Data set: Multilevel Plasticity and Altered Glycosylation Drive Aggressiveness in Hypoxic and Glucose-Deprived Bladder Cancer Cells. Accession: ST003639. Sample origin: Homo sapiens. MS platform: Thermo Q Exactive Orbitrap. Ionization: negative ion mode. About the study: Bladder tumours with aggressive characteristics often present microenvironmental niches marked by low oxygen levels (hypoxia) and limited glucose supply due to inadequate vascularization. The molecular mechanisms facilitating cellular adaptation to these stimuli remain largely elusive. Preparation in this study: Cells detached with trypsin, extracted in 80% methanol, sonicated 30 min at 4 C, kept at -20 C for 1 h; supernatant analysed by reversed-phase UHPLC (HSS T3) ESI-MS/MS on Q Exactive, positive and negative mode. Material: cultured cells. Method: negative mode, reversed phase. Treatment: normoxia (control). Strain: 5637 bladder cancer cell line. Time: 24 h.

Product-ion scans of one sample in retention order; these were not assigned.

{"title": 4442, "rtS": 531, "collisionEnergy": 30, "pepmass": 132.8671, "ms2": [[61.9871,9],[63.9913,3],[68.9945,100],[112.9847,35],[115.9198,17],[132.8671,61]]}

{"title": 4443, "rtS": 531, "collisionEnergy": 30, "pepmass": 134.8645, "ms2": [[134.0463,6],[134.8646,100],[134.8938,81],[135.0442,5]]}

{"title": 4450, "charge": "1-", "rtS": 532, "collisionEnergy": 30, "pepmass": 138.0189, "ms2": [[61.9870,6],[96.9592,28],[108.0209,55],[127.9312,7],[138.0192,100]]}

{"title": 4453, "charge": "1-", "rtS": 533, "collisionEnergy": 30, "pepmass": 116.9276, "ms2": [[66.0087,4],[73.0282,2],[90.0086,1],[99.9248,26],[100.9246,4],[116.9277,100]]}

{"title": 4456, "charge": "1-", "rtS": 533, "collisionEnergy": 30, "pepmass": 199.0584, "ms2": [[57.9745,30],[61.9872,100],[68.8912,3],[165.0761,5],[192.0252,4]]}

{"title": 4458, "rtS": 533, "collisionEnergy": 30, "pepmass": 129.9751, "ms2": [[61.9872,100]]}

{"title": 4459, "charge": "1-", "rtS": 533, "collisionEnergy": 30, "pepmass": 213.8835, "ms2": [[61.9871,100],[63.0092,7],[88.0020,8],[121.8964,9],[163.1600,10],[165.0769,12],[167.8896,12],[177.9034,57],[202.9886,9]]}

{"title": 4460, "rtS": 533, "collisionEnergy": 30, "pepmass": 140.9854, "ms2": [[56.1172,5],[56.1738,4],[71.2352,5],[88.6049,6],[90.0091,6],[99.9249,100],[117.0620,6],[123.7234,6]]}

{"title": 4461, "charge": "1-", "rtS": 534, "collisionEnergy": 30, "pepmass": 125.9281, "ms2": [[53.2279,10],[57.9744,13],[78.6139,10],[89.9472,9],[107.8182,9],[116.7342,9],[125.9281,100]]}

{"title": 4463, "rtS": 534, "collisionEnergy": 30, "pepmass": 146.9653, "ms2": [[61.9872,100]]}

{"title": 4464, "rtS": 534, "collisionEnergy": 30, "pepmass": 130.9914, "ms2": [[61.9872,100]]}

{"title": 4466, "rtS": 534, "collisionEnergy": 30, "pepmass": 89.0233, "ms2": [[52.3553,3],[55.4959,3],[58.2860,3],[63.2877,3],[68.9875,4],[89.0234,100]]}

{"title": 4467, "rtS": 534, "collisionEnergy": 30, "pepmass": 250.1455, "ms2": [[68.9945,8],[84.9276,1],[112.9845,12],[165.0607,2],[165.1134,1],[192.0342,1],[220.1467,1],[250.1457,100]]}

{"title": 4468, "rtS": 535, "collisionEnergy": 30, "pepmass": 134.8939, "ms2": [[65.0132,3],[74.9753,3],[99.9243,3],[108.0195,5],[109.0513,6],[134.8938,100]]}

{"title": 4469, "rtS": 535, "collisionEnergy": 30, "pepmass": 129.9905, "ms2": [[61.9871,100]]}

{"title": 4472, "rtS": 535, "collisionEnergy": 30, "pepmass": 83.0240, "ms2": [[55.6056,3],[56.5747,3],[71.1972,4],[78.5689,3],[83.0239,100]]}

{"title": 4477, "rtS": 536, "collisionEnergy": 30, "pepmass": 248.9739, "ms2": [[51.0036,28],[56.0288,38],[75.9407,36],[112.9850,71],[114.0525,46],[125.0407,44],[145.1866,39],[165.0662,93],[211.2704,47],[248.9745,100]]}

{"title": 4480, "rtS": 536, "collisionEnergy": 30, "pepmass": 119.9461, "ms2": [[51.5615,2],[61.9872,100],[69.7873,3],[86.3839,3],[90.1484,3],[98.6265,3],[102.9223,4],[111.6560,3]]}

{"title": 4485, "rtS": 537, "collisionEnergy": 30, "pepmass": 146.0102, "ms2": [[61.9871,100]]}

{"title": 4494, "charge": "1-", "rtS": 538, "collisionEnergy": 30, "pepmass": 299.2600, "ms2": [[71.0021,8],[77.1057,9],[165.0779,11],[187.9279,11],[299.2589,100]]}

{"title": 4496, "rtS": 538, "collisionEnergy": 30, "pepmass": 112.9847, "ms2": [[68.9946,100],[112.9847,4]]}

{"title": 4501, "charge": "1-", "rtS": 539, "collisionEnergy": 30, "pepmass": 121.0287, "ms2": [[61.9870,52],[93.0334,14],[109.9588,5],[121.0287,100]]}

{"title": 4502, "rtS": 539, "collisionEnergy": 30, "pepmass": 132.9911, "ms2": [[61.9871,4],[63.9913,4],[68.9946,100],[112.9846,35],[115.9199,19]]}

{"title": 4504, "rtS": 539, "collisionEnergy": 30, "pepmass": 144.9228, "ms2": [[72.9214,3],[80.9947,44],[99.0806,7],[101.0603,4],[101.9510,7],[102.9223,7],[115.9199,100],[116.9203,4]]}

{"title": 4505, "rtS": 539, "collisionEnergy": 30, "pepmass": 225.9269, "ms2": [[61.9871,100],[89.0237,13],[136.8766,12],[154.0909,12],[165.0732,22]]}

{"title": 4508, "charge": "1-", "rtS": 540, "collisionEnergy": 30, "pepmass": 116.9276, "ms2": [[66.0085,4],[73.0283,1],[90.0086,1],[99.9249,25],[100.9250,3],[116.9277,100]]}

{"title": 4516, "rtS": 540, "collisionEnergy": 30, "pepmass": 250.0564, "ms2": [[68.9943,69],[87.9016,9],[97.8701,9],[112.9847,100],[145.9693,10],[153.8585,10],[165.0718,18],[221.0099,10]]}

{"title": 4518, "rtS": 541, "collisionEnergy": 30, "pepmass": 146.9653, "ms2": [[61.9871,100]]}

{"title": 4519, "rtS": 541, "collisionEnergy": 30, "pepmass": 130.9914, "ms2": [[61.9871,100]]}

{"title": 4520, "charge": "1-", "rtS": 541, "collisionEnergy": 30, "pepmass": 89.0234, "ms2": [[71.0123,3],[89.0233,100]]}

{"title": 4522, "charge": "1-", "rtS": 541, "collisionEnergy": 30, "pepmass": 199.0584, "ms2": [[57.9745,16],[61.9872,100],[95.0044,3],[162.8388,4],[165.0733,7]]}

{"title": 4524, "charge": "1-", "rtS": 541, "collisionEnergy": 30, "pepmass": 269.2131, "ms2": [[59.0126,24],[104.9510,10],[165.0795,17],[197.1915,27],[244.0844,12],[262.3084,13],[269.2132,100]]}

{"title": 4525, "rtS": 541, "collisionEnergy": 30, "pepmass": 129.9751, "ms2": [[61.9872,100]]}

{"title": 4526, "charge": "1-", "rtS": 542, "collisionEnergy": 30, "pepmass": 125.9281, "ms2": [[61.0648,7],[79.0556,7],[125.9281,100]]}

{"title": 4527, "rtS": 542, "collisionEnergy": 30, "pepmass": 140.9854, "ms2": [[59.9953,4],[61.9876,4],[68.9943,7],[70.0955,5],[88.0371,4],[99.9248,100],[109.9331,7],[113.9960,4],[128.0874,5]]}

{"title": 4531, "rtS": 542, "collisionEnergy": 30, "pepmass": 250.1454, "ms2": [[61.9089,2],[67.9749,2],[68.9943,10],[72.9579,1],[112.9847,22],[165.0792,4],[237.7657,2],[250.1454,100]]}

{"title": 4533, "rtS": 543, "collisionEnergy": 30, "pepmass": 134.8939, "ms2": [[61.9875,2],[65.9972,2],[66.0088,2],[71.9169,2],[89.9483,2],[109.0512,5],[111.9763,2],[134.8939,100]]}

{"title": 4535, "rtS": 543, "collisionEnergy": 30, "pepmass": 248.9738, "ms2": [[80.0969,36],[90.0203,37],[112.9848,100],[165.0812,47],[205.1598,60],[248.9743,78]]}

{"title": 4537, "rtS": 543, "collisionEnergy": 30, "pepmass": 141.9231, "ms2": [[50.9099,3],[57.9745,3],[60.0600,3],[65.9290,4],[99.9248,100],[100.9252,8],[109.9329,7],[121.9916,3],[141.9236,6]]}

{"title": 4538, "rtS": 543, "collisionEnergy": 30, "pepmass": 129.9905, "ms2": [[61.9871,100]]}
